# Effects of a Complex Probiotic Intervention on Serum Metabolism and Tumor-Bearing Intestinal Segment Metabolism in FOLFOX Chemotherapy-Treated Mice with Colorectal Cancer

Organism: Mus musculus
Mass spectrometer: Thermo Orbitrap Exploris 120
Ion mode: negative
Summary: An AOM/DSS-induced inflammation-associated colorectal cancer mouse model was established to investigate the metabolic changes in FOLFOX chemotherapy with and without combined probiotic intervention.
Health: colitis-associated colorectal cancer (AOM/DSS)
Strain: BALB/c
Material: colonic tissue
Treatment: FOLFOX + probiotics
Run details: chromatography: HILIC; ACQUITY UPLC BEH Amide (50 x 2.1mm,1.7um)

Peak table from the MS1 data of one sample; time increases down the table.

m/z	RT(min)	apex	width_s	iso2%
416.191	0.74	5.1e5	3	-
135.044	0.74	4.7e5	8	-
121.971	0.74	3.9e5	23	-
341.995	0.74	3.0e5	11	-
296.991	0.74	2.9e5	13	-
904.556	0.74	2.4e5	9	-
326.087	0.74	2.2e5	4	-
958.604	0.74	1.9e5	10	-
485.200	0.74	1.8e5	17	-
872.594	0.74	1.7e5	3	-
130.014	0.75	1.0e6	21	-
183.015	0.75	8.0e5	17	-
249.062	0.75	7.0e5	5	-
111.947	0.75	6.5e5	40	-
97.004	0.75	6.4e5	25	-
103.022	0.75	4.4e5	11	-
112.003	0.75	4.4e5	23	-
674.313	0.75	3.4e5	6	-
86.024	0.75	3.0e5	25	-
295.030	0.75	2.9e5	8	-
363.049	0.75	2.8e5	5	-
354.081	0.75	2.7e5	10	-
287.004	0.75	2.4e5	5	-
324.047	0.75	2.3e5	3	-
306.082	0.75	2.1e5	13	-
303.071	0.75	1.9e5	14	-
544.245	0.75	1.7e5	9	-
122.969	0.75	1.6e5	24	-
992.602	0.75	1.5e5	11	-
250.056	0.76	1.2e6	16	-
930.572	0.76	7.2e5	10	-
363.066	0.76	5.3e5	9	-
932.589	0.76	5.1e5	8	-
128.035	0.76	4.4e5	22	-
314.017	0.76	3.8e5	10	-
320.097	0.76	3.7e5	11	-
906.535	0.76	3.4e5	10	-
146.024	0.76	3.3e5	26	-
211.133	0.76	2.8e5	5	-
280.066	0.76	2.1e5	8	-
206.031	0.76	1.9e5	19	-
124.979	0.76	1.8e5	23	-
170.996	0.76	1.8e5	5	-
80.965	0.76	1.7e5	21	-
116.934	0.76	1.7e5	23	-
83.013	0.77	9.6e5	19	-
162.040	0.77	6.4e5	16	-
321.081	0.77	2.9e5	17	-
275.040	0.77	2.7e5	12	-
254.000	0.77	2.5e5	5	-
972.595	0.77	2.1e5	11	-
154.014	0.77	2.0e5	9	-
1011.575	0.77	1.9e5	15	-
415.305	0.77	1.7e5	23	-
72.017	0.77	1.5e5	19	-
124.987	0.77	1.4e5	10	-
175.024	0.78	8.3e5	18	-
346.040	0.78	4.7e5	13	-
169.011	0.78	2.3e5	9	-
94.029	0.78	2.1e5	21	-
120.979	0.78	2.0e5	21	-
1014.590	0.78	2.0e5	13	-
367.039	0.78	1.5e5	11	-
281.050	0.78	1.4e5	17	-
145.014	0.80	1.2e6	22	-
291.017	0.80	7.7e5	3	-
369.226	0.80	6.5e5	24	-
368.010	0.80	2.0e5	14	-
703.327	0.80	1.9e5	9	-
190.007	0.80	1.5e5	19	-
130.022	0.81	8.6e5	19	-
114.936	0.81	3.4e5	14	-
375.183	0.81	1.7e5	12	-
607.203	0.82	5.6e5	2	-
331.053	0.82	5.1e5	10	-
238.008	0.82	3.4e5	21	-
280.029	0.82	3.1e5	15	-
978.589	0.82	2.4e5	5	-
292.030	0.82	2.3e5	16	-
982.617	0.82	2.1e5	5	-
668.302	0.82	2.0e5	8	-
304.028	0.82	1.9e5	13	-
957.604	0.82	1.5e5	5	-
87.045	0.83	1.6e6	3	-
198.028	0.83	1.1e6	6	-
227.091	0.83	1.1e6	3	-
413.162	0.83	6.9e5	3	-
143.071	0.83	6.2e5	3	-
366.038	0.83	5.6e5	15	-
121.999	0.83	3.3e5	5	-
410.055	0.83	2.9e5	5	-
195.086	0.83	2.9e5	5	-
497.287	0.83	2.9e5	25	-
330.012	0.83	2.8e5	11	-
426.029	0.83	2.4e5	5	-
72.009	0.83	2.3e5	24	-
135.066	0.83	2.2e5	4	-
289.030	0.83	2.2e5	15	-
307.066	0.83	1.7e5	17	-
271.040	0.83	1.6e5	15	-
315.001	0.84	1.6e6	13	-
389.057	0.84	1.5e6	5	-
154.025	0.84	1.3e6	7	-
381.029	0.84	7.4e5	15	-
954.591	0.84	3.8e5	5	-
567.297	0.84	3.7e5	3	-
145.086	0.84	3.0e5	7	-
95.025	0.84	2.9e5	27	-
355.065	0.84	2.8e5	17	-
251.040	0.84	2.7e5	15	-
339.038	0.84	2.5e5	17	-
287.005	0.84	2.2e5	6	-
139.002	0.84	1.8e5	5	-
333.007	0.84	1.6e5	5	-
417.051	0.85	1.0e6	5	-
282.008	0.85	9.0e5	7	-
393.028	0.85	8.9e5	5	-
433.024	0.85	6.8e5	5	-
148.040	0.85	6.7e5	23	-
471.240	0.85	5.2e5	3	-
369.006	0.85	4.8e5	15	-
956.606	0.85	3.5e5	6	-
432.222	0.85	2.9e5	19	-
270.945	0.85	2.4e5	14	-
337.039	0.85	1.9e5	5	-
118.991	0.85	1.7e5	20	-
561.252	0.85	1.6e5	15	-
167.020	0.85	1.5e5	5	-
307.029	0.85	1.5e5	5	-
256.019	0.86	1.2e6	17	-
675.296	0.86	1.0e6	13	-
290.944	0.86	6.2e5	13	-
297.982	0.86	4.7e5	5	-
72.993	0.86	3.9e5	26	-
409.002	0.86	3.4e5	6	-
82.954	0.86	2.6e5	25	-
305.011	0.86	2.5e5	11	-
312.002	0.86	2.3e5	12	-
272.943	0.86	1.8e5	15	-
248.034	0.86	1.7e5	20	-
103.981	0.86	1.6e5	26	-
122.981	0.86	1.5e5	12	-
673.281	0.86	1.4e5	11	-
96.009	0.86	1.4e5	17	-
155.001	0.87	1.3e6	23	-
324.073	0.87	5.6e5	5	-
138.970	0.87	2.7e5	29	-
431.092	0.87	1.9e5	5	-
275.051	0.88	1.6e6	13	-
391.284	0.88	1.4e6	3	-
88.004	0.88	1.4e6	23	-
257.077	0.88	1.2e6	5	-
320.072	0.88	4.8e5	6	-
204.066	0.88	2.9e5	11	-
485.276	0.88	2.6e5	16	-
147.066	0.88	2.4e5	9	-
565.300	0.88	2.1e5	3	-
582.326	0.88	2.0e5	3	-
351.055	0.88	1.7e5	13	-
331.248	0.88	1.7e5	5	-
212.017	0.88	1.5e5	14	-
177.022	0.88	1.5e5	4	-
574.284	0.89	1.2e6	5	-
376.305	0.89	7.8e5	3	-
117.928	0.89	2.6e5	19	-
309.081	0.89	2.5e5	10	-
402.006	0.89	1.9e5	15	-
308.097	0.89	1.7e5	10	-
117.055	0.91	1.6e6	11	-
575.267	0.91	1.3e6	4	-
557.258	0.91	9.6e5	4	-
271.075	0.91	7.1e5	5	-
446.238	0.91	6.2e5	4	-
323.087	0.91	5.4e5	9	-
579.240	0.91	3.4e5	3	-
465.245	0.91	3.1e5	4	-
468.220	0.91	2.5e5	3	-
533.294	0.91	2.3e5	6	-
481.219	0.91	1.9e5	3	-
84.009	0.92	6.4e5	15	-
281.088	0.92	3.2e5	7	-
308.985	0.92	1.8e5	14	-
216.098	0.92	1.6e5	3	-
191.013	0.92	1.5e5	22	-
237.060	0.92	1.4e5	9	-
272.025	0.92	1.4e5	13	-
329.232	0.93	5.1e5	11	-
272.038	0.93	4.6e5	17	-
384.980	0.93	2.5e5	13	-
466.983	0.93	1.8e5	12	-
165.055	0.94	6.4e5	8	-
386.032	0.94	3.5e5	15	-
156.066	0.94	1.9e5	21	-
257.986	0.94	1.9e5	9	-
83.025	0.95	6.6e5	25	-
270.985	0.95	2.3e5	14	-
288.011	0.95	1.9e5	16	-
275.012	0.95	1.5e5	12	-
323.061	0.96	4.7e5	9	-
340.087	0.96	3.9e5	9	-
